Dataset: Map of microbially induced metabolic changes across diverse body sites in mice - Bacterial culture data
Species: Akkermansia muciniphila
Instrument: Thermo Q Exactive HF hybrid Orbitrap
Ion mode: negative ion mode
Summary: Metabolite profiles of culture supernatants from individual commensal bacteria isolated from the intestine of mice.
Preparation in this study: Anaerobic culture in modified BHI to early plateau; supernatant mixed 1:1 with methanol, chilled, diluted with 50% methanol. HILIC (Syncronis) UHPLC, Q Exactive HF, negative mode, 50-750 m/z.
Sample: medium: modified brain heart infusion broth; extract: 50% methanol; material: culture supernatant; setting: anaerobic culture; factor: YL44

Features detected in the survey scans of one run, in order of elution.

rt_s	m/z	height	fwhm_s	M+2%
408	130.874	1.5e4	8	-
408	334.790	5.2e4	14	-
408	366.178	4.2e4	5	-
408	354.758	3.3e4	13	-
408	556.311	2.3e4	11	-
408	470.674	2.1e4	10	-
408	292.925	1.9e4	3	-
408	456.698	1.5e4	6	-
408	339.014	1.5e4	6	-
408	422.745	1.4e4	10	-
408	472.671	1.2e4	8	-
408	356.755	1.2e4	4	-
408	393.189	1.2e4	4	-
409	315.035	8.6e4	5	-
409	336.787	8.6e4	13	-
409	294.802	8.4e4	14	-
409	330.202	6.7e4	6	-
409	222.867	6.7e4	15	-
409	235.108	6.3e4	6	-
409	453.192	5.0e4	4	44
409	296.799	4.3e4	14	-
409	246.873	3.4e4	13	-
409	348.813	3.3e4	8	-
409	317.032	2.6e4	5	-
409	489.270	2.5e4	7	-
409	394.975	1.8e4	5	-
409	290.927	1.7e4	3	-
409	396.972	1.7e4	5	-
409	462.732	1.6e4	9	-
409	450.706	1.5e4	6	-
409	428.779	1.4e4	8	-
409	368.175	1.4e4	4	-
409	271.084	1.3e4	3	-
409	480.703	1.2e4	6	-
409	331.009	1.2e4	3	-
409	388.160	1.1e4	5	-
409	517.184	1.1e4	9	-
409	352.991	1.1e4	3	-
410	162.912	1.1e5	15	-
410	417.216	8.7e4	5	-
410	346.815	6.3e4	8	-
410	290.854	6.2e4	8	-
410	236.844	4.4e4	15	-
410	337.017	3.5e4	6	-
410	404.774	3.1e4	9	-
410	279.058	2.8e4	7	-
410	282.822	2.3e4	15	-
410	499.145	2.1e4	5	-
410	238.841	1.7e4	15	-
410	475.174	1.6e4	4	-
410	372.993	1.5e4	5	-
410	364.786	1.4e4	8	-
410	478.706	1.4e4	6	-
410	347.046	1.3e4	9	-
410	257.956	8.6e4	3	-
410	441.187	7.3e4	6	38
410	302.834	7.1e4	9	-
410	529.283	6.1e4	4	-
410	419.205	6.1e4	5	27
410	344.818	4.8e4	9	-
410	92.945	4.5e4	6	-
410	414.803	3.3e4	8	-
410	358.841	2.4e4	8	-
410	430.776	1.9e4	9	-
410	416.800	1.6e4	7	-
410	402.777	1.6e4	10	-
410	474.758	1.2e4	6	-
411	188.045	6.6e4	4	-
411	217.029	6.4e4	14	-
411	61.988	3.1e4	17	-
411	325.064	2.6e4	7	-
411	306.828	2.4e4	9	-
411	412.806	2.4e4	7	-
411	360.792	2.3e4	9	-
411	509.174	1.7e4	5	-
411	432.774	1.3e4	4	-
411	374.815	1.2e4	8	-
411	265.987	1.1e5	7	-
411	354.847	6.9e4	8	-
411	364.197	6.5e4	2	-
411	293.149	5.2e4	6	-
411	267.984	3.7e4	7	-
411	370.821	3.2e4	8	-
411	102.976	3.1e4	9	-
411	372.818	2.9e4	8	-
411	146.982	2.9e4	11	-
411	190.042	2.4e4	4	-
411	440.805	2.2e4	8	-
411	406.771	1.8e4	10	-
411	390.059	1.7e4	16	-
411	318.119	1.6e4	3	-
411	446.020	1.2e4	11	-
411	322.152	1.2e4	6	-
411	449.965	1.2e4	5	-
411	426.828	1.1e4	6	-
412	451.215	7.7e4	5	-
412	283.162	7.6e4	3	-
412	356.844	6.9e4	7	-
412	388.062	5.3e4	12	-
412	103.960	4.6e4	17	-
412	586.239	4.0e4	6	-
412	422.834	4.0e4	6	-
412	424.831	3.6e4	8	-
412	256.901	3.2e4	10	-
412	296.064	3.1e4	6	-
412	382.847	3.0e4	8	-
412	438.808	2.6e4	8	-
412	179.055	2.3e4	16	-
412	247.111	2.1e4	6	-
412	482.790	1.6e4	8	-
412	170.079	1.6e4	3	-
412	324.019	1.5e4	6	-
412	472.761	1.4e4	8	-
412	298.061	1.3e4	6	-
412	368.870	1.3e4	6	-
412	480.793	1.2e4	6	-
412	496.767	1.1e4	6	-
413	254.904	1.0e5	10	-
413	312.863	9.5e4	9	-
413	111.020	9.5e4	4	-
413	366.873	6.9e4	7	-
413	182.896	6.1e4	20	-
413	286.176	5.8e4	7	-
413	314.860	5.2e4	8	-
413	227.139	5.0e4	20	-
413	232.896	3.4e4	10	-
413	336.166	2.6e4	4	-
413	150.055	2.2e4	20	-
413	415.200	2.2e4	9	-
413	588.236	2.0e4	5	-
413	229.155	2.0e4	13	-
413	212.967	2.0e4	3	-
413	492.819	1.9e4	5	-
413	490.822	1.9e4	6	-
413	519.202	1.7e4	6	-
413	498.764	1.6e4	6	-
413	508.792	1.5e4	6	-
413	396.824	1.4e4	5	-
413	506.795	1.3e4	6	-
413	328.837	1.2e4	11	-
413	374.831	1.2e4	4	-
413	302.161	1.2e4	3	-
413	318.870	1.1e4	7	-
413	172.940	1.1e5	11	-
413	364.876	1.1e5	8	-
413	432.863	5.4e4	7	-
413	157.870	4.6e4	4	-
413	380.850	4.2e4	8	-
413	448.837	3.8e4	6	-
413	300.883	2.9e4	7	-
413	112.995	2.0e4	3	-
413	92.920	1.9e4	16	-
413	222.996	1.8e4	3	-
414	390.879	8.5e4	8	-
414	434.860	3.8e4	7	-
414	316.873	3.6e4	8	-
414	500.850	3.3e4	6	-
414	384.860	3.1e4	9	-
414	248.886	3.0e4	13	-
414	392.876	2.8e4	9	-
414	450.834	2.6e4	6	-
414	159.869	2.6e4	5	-
414	502.847	2.3e4	6	-
414	456.049	2.2e4	8	-
414	516.824	1.9e4	6	-
414	338.865	1.7e4	8	-
414	568.837	1.7e4	5	-
414	518.821	1.4e4	7	-
414	587.242	1.3e4	6	-
414	654.226	1.2e4	7	-
415	112.963	1.0e5	4	-
415	442.892	8.9e4	9	-
415	113.007	7.9e4	3	-
415	324.888	4.7e4	7	-
415	180.066	2.4e4	7	-
415	460.863	2.0e4	7	-
415	444.889	3.2e4	9	-
415	406.852	1.5e4	10	-
415	512.876	1.5e4	9	-
415	474.840	1.4e4	7	-
415	459.994	1.2e4	10	-
416	596.268	8.7e4	7	-
416	458.866	5.4e4	9	-
416	510.879	4.6e4	8	-
416	112.964	3.9e4	2	-
416	159.869	3.2e4	3	-
416	526.853	3.0e4	8	-
416	328.113	2.9e4	5	-
416	578.866	2.6e4	8	-
416	530.287	1.8e4	9	-
416	594.840	1.7e4	8	-
416	214.048	1.4e4	12	-
416	528.850	1.4e4	5	-
417	112.963	9.5e4	7	-
417	266.061	7.8e4	12	-
417	344.003	2.7e4	7	-
417	112.978	1.9e4	5	-
417	216.134	1.2e4	7	-
417	485.996	1.2e4	7	-
417	334.048	6.3e4	6	-
417	130.957	5.7e4	38	-
417	154.995	4.8e4	21	-
417	402.035	4.0e4	6	-
417	361.105	3.1e4	9	-
417	664.255	2.9e4	7	-
417	538.009	1.9e4	7	-
417	254.161	1.4e4	5	-
417	418.009	1.4e4	5	-
417	732.242	1.3e4	7	-
417	547.965	1.3e4	5	-
417	605.997	1.2e4	7	-
418	196.946	9.1e4	22	-
418	588.895	6.3e4	11	-
418	484.868	3.1e4	16	-
418	470.022	2.4e4	8	-
418	411.991	2.4e4	7	-
418	479.978	1.9e4	6	-
418	249.807	1.7e4	3	-
418	620.843	1.6e4	11	-
418	527.213	1.6e4	10	-
419	269.111	1.0e5	20	-
419	536.882	9.0e4	11	-
419	604.869	4.5e4	11	-
419	416.881	3.7e4	15	-
419	488.059	2.8e4	22	-
419	552.856	2.1e4	15	-
419	181.965	1.9e4	5	-
419	151.996	1.9e4	24	-
419	405.085	1.2e4	16	-
419	327.968	3.1e4	5	-
419	259.981	3.1e4	5	-
419	395.955	1.7e4	5	-
419	556.046	1.2e4	16	-
420	348.894	4.4e4	19	-
420	337.098	2.8e4	17	-
420	280.907	2.6e4	24	-
420	334.918	2.3e4	17	-
420	656.882	2.1e4	7	-
420	672.856	1.9e4	11	-
420	129.975	1.7e4	27	-
420	467.081	1.3e4	5	-
420	478.850	1.2e4	20	-
420	290.970	1.2e4	15	-
421	84.990	8.4e4	20	-
421	558.991	3.4e4	5	-
421	334.176	3.1e4	6	-
421	344.217	3.0e4	18	-
421	113.989	1.7e4	25	-
421	530.863	1.6e4	18	-
421	95.976	1.4e4	3	-
421	292.985	1.4e4	17	-
421	112.963	1.2e5	15	-
421	423.017	8.9e4	5	7
421	491.004	6.3e4	5	-
421	543.017	5.8e4	5	-
421	329.027	5.6e4	5	28
421	261.040	4.7e4	5	-
421	278.074	3.9e4	7	-
421	611.004	2.5e4	5	-
421	397.014	2.3e4	5	-
421	565.127	2.3e4	3	-
421	416.998	2.0e4	5	-
421	626.978	1.8e4	5	-
421	465.001	1.6e4	5	-
421	484.985	1.6e4	5	-
421	556.174	1.4e4	5	-
421	311.106	1.3e4	6	-
421	309.024	1.2e4	5	-
422	429.152	4.0e4	4	-
422	293.051	3.4e4	5	-
422	497.140	2.9e4	4	-
422	488.187	2.0e4	5	-
422	263.037	1.6e4	4	-
422	678.992	1.4e4	5	-
422	346.061	1.3e4	7	-
422	633.114	1.2e4	3	-
423	349.011	3.1e4	6	-
423	225.063	2.7e4	5	-
423	345.001	1.5e4	4	-
423	552.973	1.2e4	5	-
423	272.066	1.2e4	3	-
423	113.008	6.1e4	4	-
423	342.876	2.2e4	28	-
423	112.977	2.1e4	5	-
423	112.975	1.9e4	6	-
423	112.960	1.3e4	19	-
423	224.998	1.2e4	18	-
424	157.011	9.3e4	42	-
424	112.993	2.2e4	7	-
424	112.995	1.9e4	9	-
424	129.962	1.6e4	32	-
425	394.889	9.9e4	21	-
425	112.963	4.3e4	4	-
425	249.807	3.1e4	8	-
425	410.863	2.9e4	23	-
425	376.186	2.6e4	7	-
425	471.280	2.6e4	4	-
425	534.065	2.2e4	26	-
425	569.255	1.9e4	7	-
425	260.915	1.6e4	27	-
425	602.052	1.2e4	16	-
425	462.876	3.2e4	16	-
425	134.047	1.4e4	42	-
426	466.077	7.5e4	27	9
426	112.993	1.9e4	17	-
426	112.977	1.3e4	8	-
427	419.992	9.2e4	5	-
427	319.075	9.2e4	5	10
427	293.973	8.3e4	6	-
427	401.196	6.7e4	4	-
427	367.978	5.1e4	5	-
427	487.979	4.7e4	5	-
427	420.072	3.7e4	27	-
427	361.960	3.5e4	6	-
427	435.965	3.4e4	5	-
427	352.085	3.3e4	34	-
427	206.001	2.9e4	5	-
427	429.216	2.5e4	9	-
427	503.953	2.4e4	5	-
427	372.212	2.2e4	5	-
427	356.138	2.1e4	4	-
427	400.086	1.8e4	29	-
427	551.317	1.6e4	23	-
427	571.940	1.5e4	5	-
427	328.902	1.3e4	27	-
427	341.976	1.3e4	5	-
427	409.309	1.2e4	22	-
427	188.035	1.2e4	8	-
427	321.927	1.2e4	5	-
427	232.004	9.6e4	5	-
427	299.113	7.6e4	4	16
427	299.991	4.1e4	5	-
427	555.966	2.6e4	5	-
427	345.119	2.2e4	4	-
427	429.947	2.2e4	6	-
427	387.062	2.2e4	4	-
427	288.122	1.8e4	4	-
427	100.040	1.7e4	5	-
427	497.934	1.6e4	6	-
427	112.978	1.4e4	9	-
427	217.029	1.3e4	5	-
427	149.042	1.2e4	4	-
427	455.050	1.2e4	4	-
427	646.255	1.1e4	8	-
428	113.007	8.4e4	14	-
429	113.008	2.9e4	3	-
429	260.056	1.4e4	6	-
429	331.106	1.1e5	15	-
429	331.103	5.2e4	15	-
429	482.051	1.8e4	28	-
429	399.090	1.4e4	38	-
430	318.148	2.8e4	8	-
430	191.928	1.8e4	40	-
431	239.103	2.0e4	5	-
431	192.928	3.7e4	17	-
431	364.186	2.4e4	7	-
431	112.995	1.6e4	6	-
433	102.948	9.7e4	40	-
433	112.963	7.8e4	5	-
434	105.989	6.6e4	56	-
434	249.807	5.9e4	12	-
434	226.801	4.3e4	14	-
434	105.960	3.7e4	45	-
434	286.103	1.4e4	6	-
434	261.123	4.5e4	4	-
434	419.028	2.2e4	6	-
434	299.027	1.5e4	6	-
434	273.025	1.1e4	5	-
435	351.040	4.9e4	6	-
435	185.056	2.3e4	6	-
435	299.918	2.0e4	36	-
435	305.035	1.7e4	6	-
435	320.160	1.5e4	4	-
435	112.993	1.3e4	16	-
436	316.186	6.4e4	7	-
436	316.737	5.6e4	14	-
436	402.116	3.4e4	3	-
436	318.736	2.4e4	14	-
436	85.999	1.5e4	20	-
436	392.181	1.2e4	5	-
436	384.173	1.1e4	9	-
436	430.028	1.1e4	27	-
436	367.014	1.1e4	6	-
436	90.009	1.1e4	62	-
436	113.007	3.1e4	6	-
436	144.943	3.1e4	40	-
436	277.118	1.6e4	10	-
437	112.963	6.6e4	7	-
437	192.928	4.4e4	14	-
437	521.184	4.3e4	6	-
437	226.799	2.2e4	16	-
438	311.048	5.6e4	5	-
438	455.100	4.0e4	19	-
438	391.197	1.9e4	4	-
438	228.798	1.8e4	14	-
438	265.043	1.4e4	6	-
438	147.938	1.1e4	27	-
439	414.064	3.0e4	42	-
439	431.228	2.9e4	8	-
439	333.030	2.5e4	6	-
